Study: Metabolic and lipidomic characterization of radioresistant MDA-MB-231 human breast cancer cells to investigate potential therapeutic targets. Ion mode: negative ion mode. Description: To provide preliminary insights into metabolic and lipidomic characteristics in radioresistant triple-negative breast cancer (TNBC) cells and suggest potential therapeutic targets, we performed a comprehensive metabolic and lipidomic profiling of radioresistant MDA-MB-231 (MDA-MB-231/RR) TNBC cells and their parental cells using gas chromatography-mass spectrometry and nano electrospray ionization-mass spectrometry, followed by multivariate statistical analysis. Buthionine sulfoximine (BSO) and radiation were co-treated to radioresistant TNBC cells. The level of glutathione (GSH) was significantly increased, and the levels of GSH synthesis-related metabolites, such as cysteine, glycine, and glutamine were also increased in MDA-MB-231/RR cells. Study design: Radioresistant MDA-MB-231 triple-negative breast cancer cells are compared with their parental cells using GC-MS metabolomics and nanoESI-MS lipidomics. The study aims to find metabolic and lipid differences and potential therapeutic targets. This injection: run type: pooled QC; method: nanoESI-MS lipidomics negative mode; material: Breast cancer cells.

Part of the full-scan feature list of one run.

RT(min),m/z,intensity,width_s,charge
1.09,672.3,1.7e2,1,-
1.09,755.4,1.7e2,1,1
1.09,819.4,1.7e2,1,-
1.09,641.9,1.6e2,1,-
1.09,1092.6,1.6e2,1,-
1.09,721.5,1.4e2,1,-
1.09,757.0,1.4e2,1,-
1.09,634.1,1.4e2,1,-
1.09,643.0,1.4e2,1,-
1.09,663.2,1.3e2,0,-
1.09,836.3,1.3e2,1,-
1.09,833.6,1.3e2,1,-
1.09,816.9,1.1e2,1,-
1.09,921.3,9.8e1,1,-
1.09,601.4,9.4e1,1,-
1.09,655.4,6.8e1,1,-
1.09,796.3,6.7e1,1,-
1.09,563.9,9.5e2,0,-
1.09,759.9,9.3e2,1,1
1.09,584.1,9.0e2,1,-
1.09,584.4,8.5e2,1,-
1.09,564.2,7.7e2,1,-
1.09,786.6,7.4e2,1,-
1.09,562.3,7.0e2,1,-
1.09,808.6,6.3e2,1,1
1.09,586.6,6.3e2,1,1
1.09,807.0,5.9e2,0,-
1.09,565.4,5.5e2,1,-
1.09,760.4,5.5e2,0,-
1.09,789.1,5.3e2,1,-
1.09,608.6,5.3e2,1,1
1.09,560.8,5.0e2,0,-
1.09,567.8,5.0e2,0,-
1.09,610.9,4.9e2,2,1
1.09,539.1,4.7e2,0,-
1.09,596.1,4.3e2,1,1
1.09,615.1,4.2e2,1,-
1.09,567.0,4.1e2,1,-
1.09,590.0,3.5e2,1,-
1.09,612.7,3.1e2,0,1
1.09,560.2,3.0e2,1,-
1.09,615.7,3.0e2,1,1
1.09,806.4,3.0e2,1,-
1.09,538.5,3.0e2,0,-
1.09,747.6,2.9e2,1,-
1.09,749.5,2.9e2,1,1
1.09,758.3,2.7e2,1,-
1.09,588.8,2.5e2,0,-
1.09,834.0,2.2e2,0,1
1.09,614.6,2.2e2,1,-
1.09,580.3,2.1e2,2,-
1.09,592.7,2.0e2,2,-
1.09,589.4,2.0e2,1,-
1.09,806.0,2.0e2,1,-
1.09,633.8,2.0e2,1,1
1.09,783.3,2.0e2,1,-
1.09,838.3,1.9e2,1,-
1.09,639.5,1.8e2,1,-
1.09,612.4,1.8e2,1,-
1.09,558.0,1.8e2,1,-
1.09,837.1,1.6e2,1,-
1.09,836.5,1.6e2,2,-
1.09,1069.0,1.6e2,1,-
1.09,625.7,1.6e2,1,-
1.09,1077.0,1.6e2,1,-
1.09,631.2,1.5e2,1,-
1.09,656.1,1.5e2,1,-
1.09,572.5,1.4e2,1,-
1.09,1036.8,1.4e2,1,-
1.09,1084.9,1.3e2,2,-
1.09,600.7,1.3e2,1,-
1.09,775.0,1.3e2,1,-
1.09,599.3,1.3e2,1,-
1.09,570.6,1.2e2,1,-
1.09,1045.4,1.2e2,2,-
1.09,696.1,1.1e2,1,-
1.09,1041.8,1.1e2,1,1
1.09,791.2,9.7e1,2,-
1.09,956.4,9.4e1,1,-
1.09,573.1,8.9e1,1,-
1.09,1036.2,9.5e1,2,-
1.09,907.0,7.4e1,1,-
1.11,616.0,5.6e2,1,-
1.11,611.4,4.3e2,1,-
1.11,808.8,3.1e2,1,-
1.11,617.6,2.9e2,2,-
1.11,589.2,2.8e2,2,-
1.11,1063.6,2.6e2,2,-
1.11,783.1,2.5e2,2,-
1.11,596.5,2.5e2,1,-
1.11,1042.3,2.3e2,1,-
1.11,640.1,2.2e2,1,-
1.11,575.8,1.9e2,2,-
1.11,538.9,1.9e2,1,1
1.11,601.9,1.8e2,1,-
1.11,776.1,1.7e2,1,-
1.11,599.2,1.7e2,1,-
1.11,602.7,1.7e2,1,-
1.11,862.3,1.6e2,1,-
1.11,597.7,1.6e2,1,-
